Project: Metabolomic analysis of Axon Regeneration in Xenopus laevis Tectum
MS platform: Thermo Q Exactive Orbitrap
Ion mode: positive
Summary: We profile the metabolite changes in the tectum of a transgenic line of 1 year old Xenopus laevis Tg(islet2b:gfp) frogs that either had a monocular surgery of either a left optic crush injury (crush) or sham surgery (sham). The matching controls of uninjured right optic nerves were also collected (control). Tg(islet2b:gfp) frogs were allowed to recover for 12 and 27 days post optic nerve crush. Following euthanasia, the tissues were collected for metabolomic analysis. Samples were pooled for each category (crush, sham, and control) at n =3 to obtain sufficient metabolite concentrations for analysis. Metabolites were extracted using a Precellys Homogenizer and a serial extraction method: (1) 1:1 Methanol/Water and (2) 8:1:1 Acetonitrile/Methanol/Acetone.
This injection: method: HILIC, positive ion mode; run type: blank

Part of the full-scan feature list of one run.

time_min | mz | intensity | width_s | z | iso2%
1.06 | 114.1275 | 9.8e4 | 3 | - | -
1.06 | 158.1532 | 9.7e4 | 3 | - | -
1.06 | 271.2730 | 9.7e4 | 6 | - | -
1.06 | 675.3237 | 9.5e4 | 3 | - | -
1.06 | 146.9796 | 9.5e4 | 6 | - | -
1.06 | 306.3048 | 9.4e4 | 6 | - | -
1.06 | 449.2846 | 9.4e4 | 6 | 1 | -
1.06 | 299.3045 | 9.1e4 | 3 | - | -
1.06 | 155.1535 | 8.8e4 | 3 | - | -
1.06 | 509.2848 | 8.2e4 | 3 | - | -
1.06 | 719.3493 | 8.1e4 | 3 | - | -
1.06 | 188.1635 | 8.1e4 | 3 | - | -
1.06 | 330.3136 | 8.0e4 | 6 | - | -
1.06 | 543.2454 | 7.9e4 | 6 | 1 | 33
1.06 | 353.1839 | 7.8e4 | 3 | - | -
1.06 | 302.2828 | 7.8e4 | 3 | - | -
1.06 | 685.3887 | 7.7e4 | 3 | 1 | -
1.06 | 374.3395 | 7.7e4 | 6 | 1 | -
1.06 | 312.3608 | 7.5e4 | 6 | 1 | -
1.06 | 497.2329 | 7.4e4 | 6 | - | -
1.06 | 229.2707 | 7.3e4 | 6 | - | -
1.06 | 581.3630 | 7.2e4 | 9 | - | -
1.06 | 186.1843 | 7.2e4 | 6 | - | -
1.06 | 571.2979 | 7.0e4 | 9 | - | -
1.06 | 708.4858 | 6.9e4 | 10 | - | -
1.06 | 483.2457 | 6.9e4 | 6 | 1 | 35
1.06 | 280.2985 | 6.7e4 | 4 | - | -
1.06 | 255.1553 | 6.6e4 | 6 | - | -
1.06 | 272.2932 | 6.3e4 | 6 | - | -
1.06 | 174.1480 | 6.2e4 | 7 | - | -
1.06 | 150.1270 | 6.2e4 | 6 | - | -
1.06 | 200.1998 | 6.1e4 | 6 | - | -
1.06 | 342.3348 | 6.0e4 | 6 | - | -
1.06 | 144.1376 | 6.0e4 | 6 | - | -
1.06 | 116.1431 | 5.6e4 | 4 | - | -
1.06 | 121.9740 | 5.5e4 | 3 | - | -
1.06 | 155.1171 | 5.3e4 | 3 | - | -
1.06 | 136.1115 | 5.3e4 | 3 | - | -
1.06 | 120.0804 | 5.3e4 | 4 | - | -
1.06 | 214.2154 | 5.3e4 | 6 | - | -
